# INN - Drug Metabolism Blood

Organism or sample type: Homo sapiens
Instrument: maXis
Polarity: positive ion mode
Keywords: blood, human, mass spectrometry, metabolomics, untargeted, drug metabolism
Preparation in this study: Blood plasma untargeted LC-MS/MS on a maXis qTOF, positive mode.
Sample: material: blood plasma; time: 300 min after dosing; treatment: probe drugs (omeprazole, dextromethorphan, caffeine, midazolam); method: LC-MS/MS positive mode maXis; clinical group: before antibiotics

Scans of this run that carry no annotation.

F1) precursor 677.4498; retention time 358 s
strong (>30%): 641.473 361.232
medium (5-30%): 642.477 643.483 362.234 639.456 640.454
weak (<5%): 359.214 492.767 644.490 411.162 185.008 90.864 338.330 305.151 607.409 619.488 193.000

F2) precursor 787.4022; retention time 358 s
strong (>30%): 619.490 184.072 620.495
medium (5-30%): 339.243 621.492
weak (<5%): 340.252 721.416 622.499 617.483 619.442 319.911 664.458 655.441 316.013 619.048 423.178 459.837 618.473

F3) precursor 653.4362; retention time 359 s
strong (>30%): 391.199 393.193
medium (5-30%): 373.189 392.204 371.168 299.264 389.184 394.197 281.250 257.075 390.185
weak (<5%): 141.990 374.185 375.177 651.403 151.113 215.058 376.195

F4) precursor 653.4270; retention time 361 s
strong (>30%): 391.200 393.193 392.203 653.428
medium (5-30%): 373.184 299.262 170.993 650.430 371.172 374.206 263.201 450.969 375.179 301.077 373.226 635.449 393.147 567.396

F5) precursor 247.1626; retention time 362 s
strong (>30%): 124.087
medium (5-30%): 247.165 125.087 148.085 163.966 129.982 189.108 224.863
weak (<5%): 230.894 207.142 160.979 125.974 121.097

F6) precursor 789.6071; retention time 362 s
strong (>30%): 184.071 619.491 620.497
medium (5-30%): 339.250 789.615 621.497 340.257 619.415 619.230 241.842 457.366 559.516 785.659
weak (<5%): 768.335 503.931 728.009 267.993 317.927

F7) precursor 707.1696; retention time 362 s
strong (>30%): 707.170
medium (5-30%): 356.069 355.073
weak (<5%): 358.063 371.102 373.100 267.997 297.097 676.423 357.076 300.059 225.051 445.132 641.472 373.136 429.081 494.365 283.043

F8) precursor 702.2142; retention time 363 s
strong (>30%): 371.099 355.068 663.449 445.119 429.086 664.456 359.029
medium (5-30%): 357.064 223.062 225.041 372.106 359.216 373.091 356.080 446.132 281.049 299.067 297.083

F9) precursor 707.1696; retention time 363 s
strong (>30%): 707.169
weak (<5%): 357.067 431.085 374.096 447.110 372.096 355.062 371.103 223.058 281.049 80.949 373.095 268.976 619.500 667.489 432.095 430.077 644.429

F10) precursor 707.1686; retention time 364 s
strong (>30%): 707.167
medium (5-30%): 373.098 447.117
weak (<5%): 371.099 274.957 644.028 372.107 301.046 445.887 705.354 276.199 357.066 107.964 431.081 417.029 641.471 223.056 299.057

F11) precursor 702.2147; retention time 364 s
strong (>30%): 355.066 371.103 223.061 663.468 664.468 356.070
medium (5-30%): 297.081 225.056 225.042 357.062 559.509 372.095 359.026 429.081 281.051 445.118 341.002 665.454

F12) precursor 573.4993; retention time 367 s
strong (>30%): 573.492
medium (5-30%): 560.481 523.447 300.784 151.077 292.136 371.156 517.466 555.346 181.117 371.363 534.522 149.095 124.083 182.078 399.276 140.067 493.860

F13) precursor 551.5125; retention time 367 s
strong (>30%): 551.504 279.230 296.254 284.808 357.290 282.284 251.060 148.974 357.350 518.487 534.520 282.892 472.374
medium (5-30%): 133.088 313.276 391.068 250.178 300.351

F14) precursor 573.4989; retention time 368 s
strong (>30%): 573.503
medium (5-30%): 571.443 541.470 176.152 512.341 157.140 151.109 180.872 369.247 151.148 163.147 442.086 326.983 349.305 517.358 295.155 452.380 83.085

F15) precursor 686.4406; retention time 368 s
strong (>30%): 686.431 683.532 513.687 231.048 515.384 618.989 429.095 326.958 612.577 619.541 184.891 359.868 592.164 306.837 317.203 391.196 332.983 378.808

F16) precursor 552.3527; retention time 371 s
strong (>30%): 550.626
medium (5-30%): 417.399 511.331 437.185 502.495 527.168 297.281 513.424 508.492
weak (<5%): 296.333 362.905 419.210 344.792 529.174 283.284 507.118 390.833 533.508

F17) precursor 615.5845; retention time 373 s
strong (>30%): 615.583 339.247
medium (5-30%): 613.509 337.267 559.506 490.819 373.221 281.246 200.952 439.048 337.229 472.356 559.072 527.856 510.801 558.006 110.028 254.820

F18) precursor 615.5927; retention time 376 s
strong (>30%): 305.026 284.808 342.788 447.894 481.000 344.978 451.835 539.264 612.359 242.054 495.483 307.078 534.208 557.143 212.031 229.916 282.098 264.974

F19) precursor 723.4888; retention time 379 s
strong (>30%): 685.438
medium (5-30%): 686.442 663.456 551.334 607.393 664.457
weak (<5%): 495.265 687.450 608.401 383.138

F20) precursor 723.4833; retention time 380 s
strong (>30%): 685.436 686.443
medium (5-30%): 663.455 664.464
weak (<5%): 687.437 551.325 607.389 552.326 495.263 190.901 439.212

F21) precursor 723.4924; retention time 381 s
strong (>30%): 685.437 686.437
medium (5-30%): 663.450 664.460 551.327 687.442
weak (<5%): 495.271 607.388 703.453

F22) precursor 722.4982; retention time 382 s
strong (>30%): 685.436 686.441
medium (5-30%): 663.455 664.465 607.392 608.395 551.331
weak (<5%): 496.269 665.471 439.199 383.145 495.266 553.358

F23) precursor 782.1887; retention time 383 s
strong (>30%): 782.189 124.085
medium (5-30%): 663.449 198.862 207.179 357.065 381.002 625.980 419.767 123.093 430.096 116.126 259.096 268.951 306.894 753.461 439.271 251.081

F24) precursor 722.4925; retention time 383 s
strong (>30%): 685.436 686.440
medium (5-30%): 663.454 551.337 607.387 664.467 495.261 439.209
weak (<5%): 496.272 552.333 654.031 382.290 660.677 687.444 665.512 665.463 426.830 712.103

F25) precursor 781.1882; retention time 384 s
strong (>30%): 781.191
medium (5-30%): 371.106 372.105
weak (<5%): 445.117 299.060 356.073 223.061 373.108 355.089 361.020 447.121 224.060 744.200 124.086 779.231 432.092 505.116 431.092

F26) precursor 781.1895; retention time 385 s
strong (>30%): 781.192
medium (5-30%): 371.098 372.106 445.112
weak (<5%): 373.104 355.073 281.043 357.067 359.027 361.030 184.073 356.069 208.032 447.121 223.057 298.078 278.801 374.090

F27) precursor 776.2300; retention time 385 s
strong (>30%): 355.067 371.099 223.061 431.091
medium (5-30%): 281.050 299.065 445.121 373.076 372.096 429.084 225.037 149.042 297.081 389.114 301.065 446.113 503.109 269.001

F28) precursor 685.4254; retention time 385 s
strong (>30%): 685.435
weak (<5%): 532.178 665.456 683.415 563.660 465.786 607.367 397.029 494.926 342.777 661.898 532.732 282.811 343.774 469.016 198.858 653.147 279.092

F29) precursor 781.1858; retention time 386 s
strong (>30%): 781.189
medium (5-30%): 446.121 372.101 373.107 281.051 357.067 355.072 429.090 371.102 124.083 271.870 300.064 445.120 447.117 223.061 533.690 285.000 342.766

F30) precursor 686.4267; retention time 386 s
strong (>30%): 671.977 223.063 229.001 289.059 350.793 353.091 513.969 684.389 323.948 190.898 231.034 638.817 680.338 297.057 308.111 390.218 683.341 169.046

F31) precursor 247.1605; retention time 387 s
strong (>30%): 124.086
medium (5-30%): 189.110 206.139 80.945 205.970 85.102 148.085 241.868 124.064
weak (<5%): 125.084 165.111 129.939 164.944

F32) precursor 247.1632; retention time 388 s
strong (>30%): 124.086
medium (5-30%): 125.088 148.084 80.947
weak (<5%): 232.872 149.089 165.116 206.126 228.244 107.970

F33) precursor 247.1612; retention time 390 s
strong (>30%): 124.086
medium (5-30%): 247.165 148.087 121.044 125.089 149.090 118.970 189.112 80.948

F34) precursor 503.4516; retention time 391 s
strong (>30%): 503.457
medium (5-30%): 501.377 487.263 128.953 305.979 127.112 480.410 242.847 403.782 133.987 381.299 400.738 220.066 485.158 96.920 361.965 457.793 474.880

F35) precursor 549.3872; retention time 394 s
strong (>30%): 549.381 149.084 313.250 296.930 381.718 422.896 353.157 365.834 421.754 355.068 298.345 246.940 547.314 392.252 218.920 286.839 276.810 381.204

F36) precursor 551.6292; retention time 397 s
strong (>30%): 551.635
medium (5-30%): 298.348 380.736 269.837 123.939 375.304 417.825 82.944 287.895 295.100 448.803 537.495 548.328 80.948 367.091 535.532 281.847 292.000

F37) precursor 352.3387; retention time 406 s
strong (>30%): 329.326 352.342
medium (5-30%): 347.330 93.034 127.091 119.087 330.328 145.102 87.061 133.106 271.250 350.187 331.325 232.213 171.132 328.315 158.962 245.237

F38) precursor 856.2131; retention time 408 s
strong (>30%): 856.205
medium (5-30%): 267.995 357.056 266.996 372.099 211.120 446.116 356.067 401.755 194.118 293.029 853.229 185.017 242.936 495.769 448.126 529.473 576.989

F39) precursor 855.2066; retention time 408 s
strong (>30%): 855.203
medium (5-30%): 355.068 372.099 373.098 357.064 447.105 356.071 223.061 853.244 446.125 445.125 374.096 429.092 282.049 298.088 189.921 521.127 342.012

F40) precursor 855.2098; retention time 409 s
strong (>30%): 855.208
medium (5-30%): 372.104 357.065 446.120 356.075 299.060 373.095 371.104 358.066 355.066 221.078 285.008 852.552 283.047 245.070 307.970 445.138 279.124

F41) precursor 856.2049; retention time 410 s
strong (>30%): 856.202
medium (5-30%): 355.067 373.105 371.105 430.089 283.040 505.107 374.104 498.888 431.087 382.989 632.957 694.880 851.624 195.116 625.081 335.835 676.883

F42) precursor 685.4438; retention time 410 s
strong (>30%): 685.438
medium (5-30%): 414.960 107.969 640.831 497.402 362.032 637.584
weak (<5%): 262.922 222.908 410.025 391.870 630.883 683.548 305.078 273.908 353.791 638.398 242.847

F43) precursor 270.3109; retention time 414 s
strong (>30%): 270.312
medium (5-30%): 140.001

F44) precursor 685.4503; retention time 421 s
strong (>30%): 446.941 176.033 547.842 594.384 641.196 206.884 627.555 682.446 297.076 302.930 320.866 648.353 196.861 264.039 413.843 599.403 480.178 607.993

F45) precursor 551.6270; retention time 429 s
strong (>30%): 440.450 549.265 219.935 281.099 298.358 345.943 356.920 296.254 491.357 549.610 184.977 268.302 80.944 382.756 422.987 543.890 306.219 401.232

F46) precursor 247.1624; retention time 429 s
strong (>30%): 124.087
medium (5-30%): 247.160 125.089 165.113 148.088 245.150 222.860 206.868 213.010
weak (<5%): 224.007 80.949

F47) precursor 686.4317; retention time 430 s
strong (>30%): 686.438
medium (5-30%): 683.418 569.373 392.809 431.077 245.084 526.949 357.075 293.891 645.020 98.920 80.949 540.323 632.553 197.066 273.945 377.088 198.861

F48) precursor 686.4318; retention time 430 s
strong (>30%): 686.440 569.386 429.083
medium (5-30%): 167.057 501.263 268.848 80.938 376.777 273.952 479.873 550.742 160.036 431.099 226.949 208.888 437.184 644.986 357.000

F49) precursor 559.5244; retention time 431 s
strong (>30%): 559.519
medium (5-30%): 520.959 429.047 218.915 532.956 525.814 219.023 207.967 348.119 287.819 323.954 525.422 412.195 242.850 286.970 332.070 461.097 353.889

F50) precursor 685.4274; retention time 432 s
strong (>30%): 683.457 682.471 649.454 645.187 226.952 359.028 498.106 206.024 287.834 138.906 452.045 470.860 524.930 214.122 366.849 404.959 566.971 640.978

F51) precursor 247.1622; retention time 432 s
strong (>30%): 124.084
medium (5-30%): 165.106 247.166 206.142 189.118
weak (<5%): 125.090 204.996 80.949 124.054 212.880

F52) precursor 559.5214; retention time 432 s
strong (>30%): 559.514
medium (5-30%): 107.968 197.079 557.494 500.392 272.248 518.794 540.415 214.912 328.878 276.812 290.962 491.700 541.579 556.518 456.977 292.841 556.390

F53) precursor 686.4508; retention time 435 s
strong (>30%): 684.218 330.856 307.809 345.216 518.953 422.913 684.454 515.486 126.102 299.155 457.212 496.732 343.000 242.841 552.920 224.869 532.607 429.082

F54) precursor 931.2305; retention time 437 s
strong (>30%): 929.222
medium (5-30%): 357.061 361.017 816.721 469.993 175.030 314.968 470.703 286.007 609.819 396.971 420.880 290.831 636.761 763.961 410.836 625.441 757.745

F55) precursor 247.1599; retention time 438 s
strong (>30%): 124.086
medium (5-30%): 247.163 125.086 189.115 165.114 80.947
weak (<5%): 143.999 206.138 185.967 240.873 118.966 129.940 190.092

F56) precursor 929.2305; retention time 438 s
strong (>30%): 929.224 356.068
medium (5-30%): 216.921 299.057 373.111 355.074 372.101 429.087 809.660 811.715 358.068 510.057 674.999 352.906 465.131 360.337 445.117 148.066

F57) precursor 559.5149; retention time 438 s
strong (>30%): 559.520
medium (5-30%): 226.949 321.027 418.254 129.987 205.048 501.462 528.171 294.939 296.980 212.935 441.158 322.925 431.786 284.810 313.889 243.943 246.955

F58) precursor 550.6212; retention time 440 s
strong (>30%): 550.628
medium (5-30%): 80.948 298.348 216.922 254.821 140.908
weak (<5%): 195.073 416.871 505.889 547.310 209.185 547.435 193.013 361.235 467.741 412.850 299.873 364.770

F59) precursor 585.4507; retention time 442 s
strong (>30%): 585.449
medium (5-30%): 80.949 446.799 583.488 90.962 158.968 255.942 439.073 200.952 206.894 107.969 148.985 185.884 265.958 263.040 416.011 582.551 383.137

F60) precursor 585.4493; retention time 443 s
strong (>30%): 585.456 226.949 216.919 549.286 90.977
medium (5-30%): 208.890 312.302 405.837 82.943 537.841 188.929 276.946 357.998 415.054 569.702 473.986 566.894 287.832

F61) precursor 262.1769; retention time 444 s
strong (>30%): 262.178
medium (5-30%): 80.949 202.089 200.149 149.059 137.130 206.113 206.051
weak (<5%): 165.091

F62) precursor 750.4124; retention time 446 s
strong (>30%): 709.383 711.378 710.393
medium (5-30%): 712.374 226.951 693.360 186.055 570.745 227.047 220.946 260.961 304.813 200.956 711.010 342.870 267.889 280.889 414.852

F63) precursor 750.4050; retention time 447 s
strong (>30%): 709.381 710.385 711.383
medium (5-30%): 226.952 693.347 80.948 90.976 709.069 549.787 331.134 276.893 548.839 709.213 384.842 352.889 508.408 175.952 556.304

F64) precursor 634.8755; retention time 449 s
strong (>30%): 226.951
medium (5-30%): 158.963 362.925 430.917 427.884 190.919 567.849 271.889 262.887 273.128 317.886 352.901 605.338 362.855 404.964 334.035 294.947 619.091

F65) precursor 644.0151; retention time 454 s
strong (>30%): 644.012
medium (5-30%): 214.924 511.725 517.171 480.812 256.862 197.000 248.889 284.994 389.755 394.841 378.772 216.921 394.686
weak (<5%): 575.615 578.629

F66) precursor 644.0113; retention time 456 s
strong (>30%): 644.012
medium (5-30%): 414.835 567.214 150.938 567.709 480.246 597.009 456.818 606.185 214.918 523.740 580.663 580.711 588.219 630.517 229.942 226.845 551.240
